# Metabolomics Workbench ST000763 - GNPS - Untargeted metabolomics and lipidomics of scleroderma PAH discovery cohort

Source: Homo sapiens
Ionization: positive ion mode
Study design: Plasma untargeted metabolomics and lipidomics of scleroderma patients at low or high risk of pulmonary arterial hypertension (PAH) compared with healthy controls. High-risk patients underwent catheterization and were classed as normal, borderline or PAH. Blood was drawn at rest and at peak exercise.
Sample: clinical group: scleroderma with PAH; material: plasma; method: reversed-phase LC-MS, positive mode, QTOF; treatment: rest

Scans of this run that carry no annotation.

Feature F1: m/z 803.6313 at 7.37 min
MZ        rel_int
184.0737  1000
185.0758  159
186.0806  74
413.2656  784
773.6521  49
795.6339  94

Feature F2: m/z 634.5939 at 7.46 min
MZ        rel_int
133.0858  36
203.1815  28
239.1499  190
243.2126  22
245.2267  22
261.2210  47
265.2474  24
269.2260  50
287.2370  76
311.2603  47
313.2740  514
335.2590  58
337.2734  169
339.2884  196
361.2729  79
599.5062  450
617.5134  417
634.5922  1000

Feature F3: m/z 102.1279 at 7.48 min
MZ        rel_int
53.0056   9
57.0734   12
58.0684   39
59.8989   10
60.0480   573
60.0844   349
74.0996   15
84.0828   16
102.1294  1000

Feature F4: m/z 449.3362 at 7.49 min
MZ        rel_int
59.0635   645
162.9475  23
262.2556  10
350.3411  8
410.3096  40
410.3244  12
410.8086  8
419.3124  228
419.8083  37
449.3365  1000

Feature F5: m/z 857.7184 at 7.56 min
MZ        rel_int
184.0724  164
185.0768  11
194.1187  24
754.5396  17
762.5256  15
781.6761  12
797.6303  18
799.6607  1000
813.6733  27
857.7081  467

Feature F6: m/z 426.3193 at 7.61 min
MZ        rel_int
86.0939   9
102.1296  21
118.9231  27
162.9462  145
184.0756  20
222.0246  74
264.2678  89
307.2077  7
404.3260  44
409.2427  8
417.3132  178
417.8192  28
426.3187  1000

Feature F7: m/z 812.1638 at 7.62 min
MZ        rel_int
184.0732  564
626.5817  127
627.5875  82
628.5881  46
652.5977  90
653.6058  95
750.5771  199
751.5738  160
752.5778  87
753.5672  45
776.5963  185
777.5929  176
787.6655  636
788.6685  591
789.6798  41
809.6443  1000
810.6493  923
812.1629  444

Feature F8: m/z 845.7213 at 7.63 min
MZ        rel_int
184.0733  160
666.6418  11
787.6661  1000
845.7167  201

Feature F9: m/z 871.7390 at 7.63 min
MZ        rel_int
184.0733  136
813.6814  1000
871.7342  191

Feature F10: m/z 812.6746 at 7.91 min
MZ        rel_int
184.0736  289
264.2681  48
265.2708  37
266.2736  23
614.6193  27
627.5288  66
630.6083  32
631.6236  35
632.6313  176
640.6010  97
641.5905  21
650.6415  20
753.5786  33
753.6028  30
764.5901  170
794.6734  508
801.6747  1000
802.6900  86

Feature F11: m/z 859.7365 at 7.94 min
MZ        rel_int
184.0722  253
617.5237  12
740.5587  15
764.4968  16
799.6294  54
801.6818  1000
823.6910  17
824.6689  22
842.5922  37

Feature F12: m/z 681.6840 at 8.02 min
MZ        rel_int
59.0640   153
60.0669   26
60.0824   39
88.1141   158
439.2055  57
495.2791  69
496.2649  83
551.3329  70
552.3332  247
566.5148  43
576.5798  53
594.5746  60
607.3831  38
608.3649  45
608.3973  225
664.4574  1000
679.4881  54
681.6860  371

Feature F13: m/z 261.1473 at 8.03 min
MZ        rel_int
54.9876   130
98.9766   1000
99.9789   228
102.0683  71
139.9990  80
140.0102  124
140.9621  125
141.0116  291
158.9923  221
159.0300  221
159.0373  287
160.0343  709
177.0822  47
201.0354  50
201.0609  149
220.0457  52
244.1051  219

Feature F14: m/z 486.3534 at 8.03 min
MZ        rel_int
59.0623   23
88.1123   521
275.1920  44
399.2522  80
414.4161  27
418.3228  41
427.3020  14
427.3268  28
486.3512  1000

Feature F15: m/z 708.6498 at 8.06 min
MZ        rel_int
88.1130   1000
89.1164   106
262.2535  38
263.2503  23
585.5756  76
593.5074  45
602.5740  29
602.6066  23
603.5905  291
621.5902  43
621.6126  43
642.5820  24
663.4598  18
664.5590  30
691.5076  55

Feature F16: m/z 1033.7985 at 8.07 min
MZ        rel_int
413.2660  294
414.2691  20
642.5788  197
643.5255  1000
1033.8137 696

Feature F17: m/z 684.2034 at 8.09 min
MZ        rel_int
73.0481   8
147.0652  12
207.0303  28
221.0854  33
267.0145  16
281.0517  39
324.9819  9
326.9601  14
341.0169  147
355.0685  114
400.9816  12
429.0898  267
474.9783  9
607.3564  12
616.1805  22
649.2409  8
667.1780  8
684.2028  1000

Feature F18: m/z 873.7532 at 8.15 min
MZ        rel_int
184.0732  140
815.6979  1000
873.7509  207

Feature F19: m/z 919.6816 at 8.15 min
MZ        rel_int
654.6085  61
756.5540  10
778.6062  175
817.7086  11
818.6783  11
832.6332  18
834.9958  11
837.6782  875
838.6982  10
859.6530  11
860.5767  16
916.6415  12
919.6833  1000

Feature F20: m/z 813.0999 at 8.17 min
MZ        rel_int
184.0734  1000
207.9935  38
264.2663  117
265.2648  18
423.2180  13
627.5291  82
628.5142  213
632.6297  148
650.6508  56
778.5699  55
787.6779  18
788.5358  37
788.6507  37
810.6073  19
813.1036  56

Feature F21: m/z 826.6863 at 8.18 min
MZ        rel_int
184.0732  205
436.3389  24
654.6103  81
654.6346  24
655.6299  11
685.6219  11
766.5953  16
767.5950  18
778.6103  243
779.6267  15
808.6977  21
815.6939  1000
816.7010  98

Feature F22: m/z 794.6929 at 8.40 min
MZ        rel_int
184.0726  35
252.2694  8
264.2708  114
282.2752  18
495.3812  10
577.5168  24
614.5959  7
614.6306  35
616.6210  14
616.6403  8
632.6336  27
644.5676  8
644.5980  6
734.4872  9
759.6269  12
759.6464  9
792.1280  15
794.6851  1000

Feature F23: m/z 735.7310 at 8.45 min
MZ        rel_int
88.1136   325
264.2694  32
600.6116  5
612.6068  14
630.6188  193
648.6310  90
735.7326  1000

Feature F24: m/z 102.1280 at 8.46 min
MZ        rel_int
53.0065   15
57.0730   14
58.0677   85
59.9002   10
60.0483   570
60.0848   371
61.0695   7
72.0834   12
74.0986   37
102.1295  1000

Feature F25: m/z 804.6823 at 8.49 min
MZ        rel_int
100.1200  7
184.0735  100
301.1538  7
369.3538  113
413.2656  444
414.2697  431
531.4181  6
703.5541  12
703.5811  19
744.4724  29
744.5732  9
744.5985  16
745.4835  16
804.6750  1000

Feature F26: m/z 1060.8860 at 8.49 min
MZ        rel_int
413.2700  42
450.2364  13
670.6071  1000
731.4968  37
1060.8789 320

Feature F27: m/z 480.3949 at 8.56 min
MZ        rel_int
88.1134   907
89.1165   351
90.1220   41
372.9782  9
463.3828  12
480.3960  1000

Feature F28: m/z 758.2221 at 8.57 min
MZ        rel_int
147.0649  16
184.0729  67
207.0329  13
221.0839  25
266.9973  6
281.0504  127
295.0973  7
326.9680  11
341.0187  57
355.0703  39
415.0370  47
429.0894  75
474.9937  5
503.1047  100
673.6250  12
741.1949  10
755.7930  8
758.2211  1000

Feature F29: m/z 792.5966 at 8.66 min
MZ        rel_int
88.1142   179
184.0737  18
308.2930  14
310.3091  63
385.2736  55
476.2840  15
476.3022  12
607.5624  42
658.6001  33
658.6289  15
691.6365  16
732.5204  29
732.5525  23
734.5892  16
756.5990  21
775.5992  13
775.6754  15
792.5972  1000

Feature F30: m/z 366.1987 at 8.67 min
MZ        rel_int
84.0828   37
88.1135   575
102.1263  17
127.0821  16
175.1191  14
201.0431  74
223.1071  95
264.1273  22
279.0929  1000
279.1816  46
282.1690  35
283.1502  29
283.1811  23
286.8912  23
296.9163  18
331.2441  19
349.2961  19
366.1993  243

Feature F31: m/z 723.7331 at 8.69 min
MZ        rel_int
88.1135   283
250.2524  9
264.2682  13
282.2780  9
283.2758  8
319.2311  7
369.3515  52
370.3535  70
600.6038  10
618.6138  161
624.6302  17
636.5411  6
636.6254  69
663.4576  8
688.6011  6
706.5083  10
721.4244  8
723.7319  1000

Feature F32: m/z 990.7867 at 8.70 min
MZ        rel_int
282.2786  382
307.3015  8
310.3102  83
402.2391  6
532.5342  7
583.5078  32
611.5393  155
704.5432  8
709.5035  7
722.5065  65
750.5328  6
750.5534  12
909.5265  11
955.5928  6
972.8031  6
990.7781  1000

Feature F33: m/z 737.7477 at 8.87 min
MZ        rel_int
88.1139   546
264.2692  63
282.2801  10
579.5327  8
602.6237  7
614.6232  33
632.6328  378
650.6439  168
702.5729  13
735.3952  14
737.7469  1000

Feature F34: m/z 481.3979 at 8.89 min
MZ        rel_int
88.1139   617
89.1165   468
90.1183   79
102.1285  7
132.1386  18
338.1796  21
342.2661  43
394.2017  15
413.2672  204
481.3989  1000

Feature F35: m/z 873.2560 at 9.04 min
MZ        rel_int
59.0632   40
184.0705  39
728.4824  10
786.5958  169
786.6589  17
813.1459  5
813.3411  8
813.4337  8
813.4840  5
815.5968  15
815.6996  15
855.2426  18
855.7397  10
856.7391  10
873.2659  1000

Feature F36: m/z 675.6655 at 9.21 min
MZ        rel_int
281.2839  24
360.3502  322
638.5853  30
640.6239  1000
641.6856  42
641.9145  12
642.0867  50
642.2849  74
642.4798  24
642.6645  198
642.8805  15
658.6355  66
675.6610  79

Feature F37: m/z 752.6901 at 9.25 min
MZ        rel_int
88.1130   241
735.5129  5
752.6862  1000

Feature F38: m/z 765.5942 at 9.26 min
MZ        rel_int
88.1133   58
100.1129  10
102.1284  11
107.9672  17
343.2561  10
580.5350  46
660.6602  40
664.6377  11
680.6178  1000
683.6312  26
703.6019  77
765.5941  891

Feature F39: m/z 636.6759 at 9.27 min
MZ        rel_int
268.3000  621
282.3226  19
286.3064  105
296.3242  23
296.3396  26
368.3916  251
562.6063  70
618.6537  1000
619.6394  88

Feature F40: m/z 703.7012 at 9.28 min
MZ        rel_int
59.0616   47
184.0729  429
685.6189  67
685.6991  184
703.7019  1000

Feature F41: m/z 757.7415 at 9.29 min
MZ        rel_int
100.1133  131
184.0746  32
262.2496  14
281.0480  40
282.2769  21
337.2440  49
338.2428  7
338.2565  8
361.2643  8
361.2775  50
389.2724  30
503.1152  12
697.5979  139
739.6042  14
739.6902  21
740.5372  39
740.6274  11
757.7410  1000

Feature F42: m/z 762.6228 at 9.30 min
MZ        rel_int
184.0737  143
413.2686  43
463.3770  371
465.3932  640
467.4079  189
489.3946  241
491.4044  219
493.4188  53
517.4278  210
519.4386  111
545.4548  216
547.4752  208
573.4835  193
575.5056  238
601.5207  342
680.6190  1000
702.5975  87
745.6306  183

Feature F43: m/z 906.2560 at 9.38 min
MZ        rel_int
147.0659  6
207.0336  7
221.0847  29
266.9984  8
281.0511  31
295.1022  10
341.0179  36
355.0706  102
369.1183  7
400.9809  6
415.0376  11
429.0888  146
489.0569  7
503.1010  16
651.1469  6
889.2328  8
906.2576  1000

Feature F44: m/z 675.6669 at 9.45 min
MZ        rel_int
360.3506  144
616.1755  17
640.6277  1000
658.6359  24
675.6648  158

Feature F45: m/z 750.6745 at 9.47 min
MZ        rel_int
88.1126   1000
451.3791  83
453.4196  59
477.3930  74
479.4107  74
522.5262  57
549.4856  371
563.5005  47
715.5867  230
715.6458  183
732.7214  49
733.5967  51
733.7656  62
748.1469  46

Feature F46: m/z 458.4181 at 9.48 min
MZ        rel_int
88.1137   1000
102.1237  11
132.1417  27
286.1715  19
315.1837  30
375.2158  22
398.2894  82
441.3145  92
458.4199  746

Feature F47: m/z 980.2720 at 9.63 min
MZ        rel_int
147.0667  6
207.0328  8
221.0847  28
281.0509  59
291.2346  22
295.1036  9
341.0180  28
347.2573  5
355.0694  62
415.0369  15
429.0894  99
503.1086  74
655.4947  41
895.6568  6
898.6868  7
963.2385  8
963.7245  355
980.2733  1000

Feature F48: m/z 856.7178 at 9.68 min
MZ        rel_int
411.3112  15
425.3234  19
441.3178  14
537.4849  64
551.5001  16
559.4624  14
561.4810  15
562.4900  13
597.4811  14
599.5009  18
600.5080  29
601.5085  37
761.5035  105
773.5368  50
791.5532  98
821.5940  39
839.7047  28
856.7221  1000

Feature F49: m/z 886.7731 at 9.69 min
MZ        rel_int
88.1133   11
313.2726  10
573.4867  21
575.5018  1000
577.5137  47
587.4644  11
589.4810  18
599.5041  16
601.5195  10
603.5344  11
613.4822  36
851.7112  17
869.7209  224

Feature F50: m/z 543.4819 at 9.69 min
MZ        rel_int
81.0715   529
121.1051  167
161.1313  312
203.1741  162
215.1767  222
224.9916  199
225.0096  455
236.0282  349
253.0393  422
254.0382  241
325.2881  342
411.2753  154
461.4041  732
483.2008  250
507.3456  171
508.3237  640
508.3422  1000
525.3710  521

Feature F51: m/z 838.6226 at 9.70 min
MZ        rel_int
521.2471  7
521.2648  6
573.4845  9
577.5182  6
579.5292  10
663.6264  7
761.5030  196
773.5419  150
791.5546  119
803.5720  8
803.5932  14
820.6196  6
821.6034  12
821.7685  6
838.6292  1000

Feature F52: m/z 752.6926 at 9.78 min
MZ        rel_int
88.1130   188
535.4778  7
551.4899  6
611.5354  6
662.5357  8
717.6859  37
734.7355  9
735.4863  7
750.2860  13
752.6894  1000

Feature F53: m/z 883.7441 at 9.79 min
MZ        rel_int
59.0626   23
562.4685  9
563.4918  9
586.4811  10
589.4855  6
589.5276  8
597.4786  12
599.4909  10
600.4780  6
603.5014  12
623.4849  7
624.4968  7
625.5165  7
798.6662  149
848.6938  10
866.6765  9
866.7021  28
883.7444  1000

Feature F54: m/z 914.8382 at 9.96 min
MZ        rel_int
88.1132   104
339.2899  18
577.5197  11
599.5029  16
601.5190  43
603.5335  1000
605.5536  11
615.4952  60
879.7350  15
897.7509  210

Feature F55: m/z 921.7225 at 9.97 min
MZ        rel_int
337.2738  80
339.2885  101
573.4860  68
574.4890  122
575.5020  114
576.5048  204
599.5010  258
600.5059  447
601.5179  564
602.5208  1000
621.4852  173
622.4894  372
623.5021  189
624.5051  398
625.5182  120
626.5206  244
648.5049  93
904.7444  742

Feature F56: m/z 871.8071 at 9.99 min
MZ        rel_int
243.2111  67
261.2217  115
313.2740  65
337.2745  66
571.4700  116
572.4755  214
573.4862  438
574.4894  710
575.5010  662
576.5042  1000
578.5215  80
597.4868  407
598.4891  761
599.5023  156
600.5046  341
602.5195  75
836.7189  160
854.7280  902

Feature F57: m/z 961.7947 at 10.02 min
MZ        rel_int
59.0632   42
876.7065  262
901.7185  57
903.7206  17
903.7556  5
926.7857  26
944.7944  23
961.7941  1000

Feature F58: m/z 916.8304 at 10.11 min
MZ        rel_int
88.1136   445
601.5126  49
603.5307  152
605.5440  9
617.5093  10
899.7578  29
913.8983  15
916.8243  1000

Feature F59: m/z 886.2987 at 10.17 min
MZ        rel_int
563.4989  35
564.5051  71
565.5080  38
576.5080  28
580.8282  42
581.8326  507
582.8384  48
586.4881  17
587.4952  23
589.5208  20
599.4988  16
612.5025  18
612.8832  20
613.8924  244
867.8298  56
868.8351  64
869.7506  51
886.2924  1000

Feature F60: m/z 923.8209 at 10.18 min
MZ        rel_int
339.2891  149
575.5022  342
576.5062  518
577.5176  259
578.5215  420
600.5045  107
601.5189  407
602.5219  739
603.5342  558
604.5369  1000
622.4911  117
623.5026  315
624.5060  673
625.5175  184
626.5214  395
649.5178  109
650.5206  299
906.7617  896

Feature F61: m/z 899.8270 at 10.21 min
MZ        rel_int
261.2220  64
263.2378  46
339.2909  74
340.2945  45
575.5027  67
576.5070  146
598.4909  44
599.5023  664
600.5056  924
601.5181  650
602.5203  927
603.5352  344
604.5367  590
625.5199  74
626.5219  168
864.7510  161
882.7609  1000
896.9104  47

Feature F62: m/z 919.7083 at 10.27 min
MZ        rel_int
88.1138   1000
89.1166   110
603.5328  59
604.5360  119
853.7234  48
916.9023  31
919.7137  473

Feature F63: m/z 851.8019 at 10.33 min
MZ        rel_int
522.4550  24
549.4863  63
550.4909  229
551.4952  462
552.5022  587
553.5096  567
554.5132  383
575.5033  89
576.5065  498
577.5099  996
578.5145  1000
579.5245  220
580.5282  189
604.5370  31
605.5417  84
606.5413  80
816.6558  23
834.7531  63

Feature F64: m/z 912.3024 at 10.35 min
MZ        rel_int
589.5222  7
599.5019  7
601.5185  6
606.8508  17
607.8516  235
608.8583  274
609.8649  244
610.8714  174
611.8786  122
612.8839  81
613.5148  12
613.8852  32
615.5339  12
894.8643  22
895.7710  17
912.3136  1000

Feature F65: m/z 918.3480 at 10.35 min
MZ        rel_int
611.9022  45
612.8826  340
613.8880  1000
614.8959  543
615.5145  15
615.8909  49
915.4186  27
918.3469  848

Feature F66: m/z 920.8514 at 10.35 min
MZ        rel_int
88.1129   52
89.1169   12
102.1282  19
612.8848  25
613.8889  260
614.8926  768
615.8966  1000
616.8994  345
617.8995  12
918.3540  10
920.8521  420

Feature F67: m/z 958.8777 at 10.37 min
MZ        rel_int
59.0624   6
60.0828   15
100.1130  6
102.1281  571
955.8138  11
958.8754  1000

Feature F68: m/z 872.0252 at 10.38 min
MZ        rel_int
572.5729  899
572.6046  300
573.4746  1000
574.4951  300
574.5533  400
574.5845  300
575.4918  401
576.4942  301
577.5224  301
598.4774  306
598.5171  204
601.5093  102
854.8299  916
854.8588  488

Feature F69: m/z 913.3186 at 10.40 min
MZ        rel_int
591.5352  7
592.5366  7
607.8535  31
608.8597  309
609.8668  349
610.8728  298
611.8792  207
612.8857  124
613.8918  54
614.8934  8
894.8608  11
895.8623  10
910.3936  6
913.3191  1000

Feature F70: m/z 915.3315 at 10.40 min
MZ        rel_int
609.8649  67
610.8716  520
611.8784  541
612.8840  374
613.8910  157
614.8924  25
912.4070  9
915.3295  1000

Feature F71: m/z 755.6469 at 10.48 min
MZ        rel_int
59.0642   130
88.1111   86
107.9672  29
109.1007  22
365.1299  13
369.3502  215
387.3242  41
409.3825  199
410.3850  162
473.4979  30
499.4203  107
670.5568  53
670.5869  36
674.2449  18
695.5765  199
696.5685  326
697.5984  18
755.6580  1000

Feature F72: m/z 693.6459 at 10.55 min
MZ        rel_int
135.1167  13
147.1158  20
148.1204  16
161.1319  26
162.1359  14
204.1830  14
234.2280  12
235.2325  12
244.2131  17
245.2213  18
258.2297  13
261.2484  12
288.2745  17
369.3498  251
370.3552  895
371.3586  1000
372.3607  447
676.6011  38

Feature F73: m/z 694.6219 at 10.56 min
MZ        rel_int
253.2488  11
369.3427  13
369.3561  23
370.3560  135
371.3610  193
372.3627  153
373.3691  49
407.2589  27
579.5333  1000
677.6048  14
694.6315  180

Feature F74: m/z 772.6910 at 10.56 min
MZ        rel_int
100.1120  268
184.0739  80
343.1974  295
343.2212  17
344.2015  189
369.3494  70
370.3589  23
370.3705  68
772.6889  1000
